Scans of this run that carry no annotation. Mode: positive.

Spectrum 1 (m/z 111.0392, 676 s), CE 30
55.055 121
68.050 75
69.071 470
77.999 43
83.061 35
87.004 999
88.005 128
89.002 38
94.012 35
96.010 248
97.010 216
98.008 55
106.015 30

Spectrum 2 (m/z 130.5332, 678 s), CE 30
84.045 999
84.081 47
85.048 58
87.004 329
88.005 65
96.010 102
97.010 124
113.964 60

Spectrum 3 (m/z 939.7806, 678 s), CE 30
461.276 159
483.258 173
519.256 385
520.263 142
600.310 266
601.311 146
614.362 946
615.365 283
618.324 999
619.329 332
761.430 319
762.442 185
832.468 179
903.503 273

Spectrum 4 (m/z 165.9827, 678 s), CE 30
84.960 44
120.081 999
131.049 33
138.081 35
142.967 93
149.023 40

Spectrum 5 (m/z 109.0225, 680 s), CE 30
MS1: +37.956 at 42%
77.999 37
86.007 103
87.004 999
94.012 35
95.012 42
96.010 340

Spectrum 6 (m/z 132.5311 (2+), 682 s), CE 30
69.070 33
86.097 999
87.100 65
88.005 141
89.002 106
97.010 274
98.008 235
99.512 138
100.510 116
106.015 53
107.013 40
108.518 83
109.515 77
115.964 35

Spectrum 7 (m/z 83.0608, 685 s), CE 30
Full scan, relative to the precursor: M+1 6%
55.055 147
56.050 999
59.050 40
74.060 32
74.097 54
83.061 335

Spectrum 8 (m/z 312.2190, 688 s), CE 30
184.099 106
197.107 60
225.138 94
228.126 999
229.133 130
255.149 174
281.201 93

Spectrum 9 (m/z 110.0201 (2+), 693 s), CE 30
69.070 65
77.999 42
86.007 34
87.004 999
87.505 46
88.005 38
96.010 334
97.010 73
98.512 143
113.964 260
131.974 175

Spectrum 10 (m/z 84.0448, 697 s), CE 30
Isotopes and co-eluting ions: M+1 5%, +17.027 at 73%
55.055 8
56.050 183
57.034 10
84.045 999

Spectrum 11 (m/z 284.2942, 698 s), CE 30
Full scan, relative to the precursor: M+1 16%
284.204 9
284.295 999

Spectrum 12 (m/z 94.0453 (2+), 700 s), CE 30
53.039 158
53.998 69
54.035 103
59.522 92
67.055 86
68.527 85
71.030 999
71.530 177
72.028 64
80.035 547
80.536 65
82.538 303
91.055 341
105.045 83

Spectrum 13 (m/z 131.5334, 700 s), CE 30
69.070 33
84.045 33
85.048 83
86.097 999
87.004 327
88.005 422
89.002 120
96.010 66
97.010 619
98.007 152
106.015 78
111.020 70
113.964 57
115.964 73

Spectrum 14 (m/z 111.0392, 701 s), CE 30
55.055 119
68.050 61
69.070 429
77.999 33
87.004 999
88.005 136
89.002 33
94.012 31
96.010 317
97.010 323
98.007 72
99.014 30
106.015 63

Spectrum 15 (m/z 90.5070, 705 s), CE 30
70.066 56
72.045 31
72.081 999
73.085 43

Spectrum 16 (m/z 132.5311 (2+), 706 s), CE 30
86.097 999
87.100 58
88.005 237
89.002 191
97.010 453
98.008 390
99.513 244
100.510 230
106.015 69
107.013 74
108.518 154
109.515 113
115.964 65
117.960 49

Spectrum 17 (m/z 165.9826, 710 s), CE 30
120.081 999
131.049 35
142.967 98
149.023 38

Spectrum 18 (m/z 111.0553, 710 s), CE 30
55.055 88
68.050 73
69.070 360
77.999 33
87.004 999
88.005 202
89.002 36
96.010 344
97.010 348
98.007 104
106.015 62
111.056 147

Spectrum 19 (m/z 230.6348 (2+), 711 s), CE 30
57.071 999
71.086 619
72.045 398
72.081 132
86.060 133
86.097 132
121.973 191
165.962 494
177.127 156
189.091 140
195.139 777
202.107 129
228.125 886
259.090 395

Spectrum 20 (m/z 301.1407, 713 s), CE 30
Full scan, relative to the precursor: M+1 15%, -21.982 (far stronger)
57.071 102
69.070 98
81.070 162
83.086 93
123.117 111
131.086 125
171.116 98
185.097 107
197.915 110
232.101 197
272.292 111
301.141 999

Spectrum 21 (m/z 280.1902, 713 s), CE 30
57.071 306
149.023 999
150.027 208
167.034 35

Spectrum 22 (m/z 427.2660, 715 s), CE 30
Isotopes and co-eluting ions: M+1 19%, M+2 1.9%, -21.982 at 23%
427.266 999

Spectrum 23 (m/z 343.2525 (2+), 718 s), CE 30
57.071 198
71.086 100
99.045 85
123.117 371
159.065 177
216.123 353
236.193 999
236.695 260
242.211 94
249.202 65
270.279 295
301.141 556
302.145 428
388.305 355

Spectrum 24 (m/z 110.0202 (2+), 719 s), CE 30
69.071 40
77.999 31
86.007 34
87.004 999
87.506 57
88.004 39
96.010 377
97.010 88
98.512 174
113.964 293
131.974 207

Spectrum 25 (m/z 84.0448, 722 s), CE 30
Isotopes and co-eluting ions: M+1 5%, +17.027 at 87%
56.050 171
84.045 999

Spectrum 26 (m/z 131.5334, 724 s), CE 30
78.999 39
85.048 73
86.097 838
87.004 376
88.005 559
89.002 135
96.010 125
97.010 999
98.007 240
106.015 166
107.013 47
111.020 104
113.964 66
115.964 128

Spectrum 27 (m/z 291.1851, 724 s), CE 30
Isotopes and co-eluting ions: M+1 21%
248.129 15
291.185 999

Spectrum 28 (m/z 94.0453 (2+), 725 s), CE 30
53.039 148
54.035 153
59.522 91
67.055 106
71.030 999
71.530 113
78.037 77
80.035 518
81.034 72
82.538 285
91.055 361
91.543 109
92.058 69
105.045 99

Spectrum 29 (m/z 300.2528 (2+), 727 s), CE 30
62.061 290
81.070 142
88.076 84
102.092 999
123.117 412
145.049 191
163.148 108
232.101 93
258.270 69
298.311 318
300.253 150
416.337 782
417.339 201
538.447 105

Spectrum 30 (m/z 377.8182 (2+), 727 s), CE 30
62.061 44
84.081 276
102.092 255
123.117 250
166.159 65
234.177 999
234.679 313
284.186 136
285.187 33
288.289 106
302.196 291
303.199 42
424.305 48

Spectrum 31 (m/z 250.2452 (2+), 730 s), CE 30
57.071 479
58.066 204
81.071 213
85.065 126
123.118 105
158.081 220
186.076 115
200.201 999
200.703 432
231.098 113
232.082 149
232.102 235
359.363 651
360.370 114

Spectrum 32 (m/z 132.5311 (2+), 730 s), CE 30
86.097 999
87.100 74
88.005 489
89.002 371
97.010 898
98.008 688
99.513 424
100.510 354
106.015 177
107.013 129
108.518 271
109.515 209
115.964 130
117.960 90

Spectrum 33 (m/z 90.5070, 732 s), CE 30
70.066 47
72.081 999
73.085 52

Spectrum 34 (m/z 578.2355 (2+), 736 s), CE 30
81.070 999
83.086 129
95.086 159
99.081 760
109.101 366
125.096 384
127.112 454
184.073 318
277.000 292
291.017 140
303.016 152
305.031 518
307.031 152
363.037 295

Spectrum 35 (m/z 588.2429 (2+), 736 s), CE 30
95.086 160
99.081 999
104.107 263
125.096 269
127.112 296
184.073 219
279.001 192
305.025 251
307.033 864
312.166 168
365.038 873
525.742 164
638.673 200
1165.542 191

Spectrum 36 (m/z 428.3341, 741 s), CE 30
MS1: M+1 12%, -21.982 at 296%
329.187 7
428.334 999

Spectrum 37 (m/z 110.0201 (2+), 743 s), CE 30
69.070 38
77.999 36
86.007 34
87.004 999
87.506 48
88.005 59
96.010 342
97.010 128
98.512 171
113.964 257
131.974 185

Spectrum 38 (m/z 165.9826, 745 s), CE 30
120.081 999
121.084 31
131.049 35
142.967 205
165.983 38

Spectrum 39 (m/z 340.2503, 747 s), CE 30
197.107 34
211.123 144
228.125 170
241.133 999
242.137 77
296.224 57
309.232 160
340.248 54

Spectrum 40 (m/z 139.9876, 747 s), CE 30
98.984 48
100.076 999
116.972 85

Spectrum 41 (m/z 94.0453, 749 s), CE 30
53.039 369
53.998 227
54.035 575
55.055 48
65.039 63
67.055 362
71.030 999
72.028 48
78.037 44
80.035 690
91.055 821
92.058 139

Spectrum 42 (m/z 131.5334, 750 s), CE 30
85.048 60
86.097 590
87.004 276
88.005 516
89.002 120
96.010 81
97.010 999
98.007 242
106.015 162
107.013 39
111.020 106
113.964 51
115.964 123
116.972 38

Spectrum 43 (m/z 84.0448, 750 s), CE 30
55.055 11
56.050 160
57.034 8
84.045 999

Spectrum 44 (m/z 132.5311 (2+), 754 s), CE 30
86.097 747
88.005 528
89.002 429
97.010 999
98.008 806
99.513 554
100.510 456
106.015 172
107.013 144
108.518 285
109.515 295
115.964 133
117.960 89
135.970 94

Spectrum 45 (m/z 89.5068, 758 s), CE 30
60.045 33
70.066 52
72.045 243
72.081 999

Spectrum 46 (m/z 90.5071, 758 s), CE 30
70.066 47
72.045 39
72.081 999
73.085 57

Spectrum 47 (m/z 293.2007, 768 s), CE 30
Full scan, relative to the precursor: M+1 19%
221.106 22
293.201 999

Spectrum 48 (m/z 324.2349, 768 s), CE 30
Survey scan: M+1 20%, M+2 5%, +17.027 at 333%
135.080 999
136.084 50
324.235 30

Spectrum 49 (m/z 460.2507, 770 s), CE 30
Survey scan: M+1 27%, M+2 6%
283.169 999
284.172 103
339.231 345
340.235 49

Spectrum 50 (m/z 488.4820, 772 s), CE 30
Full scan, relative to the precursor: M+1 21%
53.908 5
91.000 5
135.112 7
154.858 6
184.073 22
194.811 6
330.311 7
379.150 10
488.482 999

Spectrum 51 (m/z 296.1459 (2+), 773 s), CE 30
57.071 556
71.086 533
81.070 211
85.102 227
95.086 302
109.101 171
166.065 234
183.092 999
184.097 285
195.137 203
197.107 807
256.003 378
256.263 653
330.040 312

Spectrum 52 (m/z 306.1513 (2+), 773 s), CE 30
71.086 266
83.086 239
92.673 999
95.086 349
98.061 202
123.116 252
148.243 207
177.128 392
239.370 201
289.216 451
407.170 201
437.874 218
449.092 232
474.328 202

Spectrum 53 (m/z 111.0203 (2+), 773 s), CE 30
55.055 70
69.070 195
87.004 999
87.506 88
88.005 290
88.503 209
96.010 326
97.010 514
98.007 90
98.512 167
106.015 83
113.964 249
115.964 90
131.974 160

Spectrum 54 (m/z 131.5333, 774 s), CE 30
86.097 314
87.004 209
88.005 571
89.002 130
96.010 66
97.010 999
98.007 235
100.015 42
106.015 149
107.013 46
111.020 92
113.964 47
115.964 139
116.972 40

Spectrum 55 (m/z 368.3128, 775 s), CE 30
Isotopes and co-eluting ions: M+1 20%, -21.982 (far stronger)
72.081 7
368.313 999

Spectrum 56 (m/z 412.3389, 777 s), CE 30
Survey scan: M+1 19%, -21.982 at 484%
184.073 8
412.339 999

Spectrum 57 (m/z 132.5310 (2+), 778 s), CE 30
86.097 517
88.005 610
89.002 434
97.010 999
98.008 804
99.513 525
100.510 454
106.015 168
107.013 138
108.518 309
109.515 263
115.964 143
117.960 119
135.970 93

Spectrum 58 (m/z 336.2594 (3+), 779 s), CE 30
81.070 429
95.086 210
102.092 986
123.117 999
193.138 532
193.640 127
202.107 495
283.263 403
302.196 333
312.254 185
336.258 119
340.321 699
341.324 158
345.237 147

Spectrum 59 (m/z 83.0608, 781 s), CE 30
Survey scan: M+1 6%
55.055 91
56.050 999
58.031 44
74.097 48
83.061 359

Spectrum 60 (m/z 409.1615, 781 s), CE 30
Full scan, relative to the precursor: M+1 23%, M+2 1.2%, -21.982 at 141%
184.073 13
289.104 15
409.162 999

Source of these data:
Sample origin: Mus musculus
Instrument: Thermo Q Exactive Orbitrap
Method: positive mode
Material: kidney
Treatment: sham surgery
Time: day 21 after surgery
Strain: C57BL/6
Study: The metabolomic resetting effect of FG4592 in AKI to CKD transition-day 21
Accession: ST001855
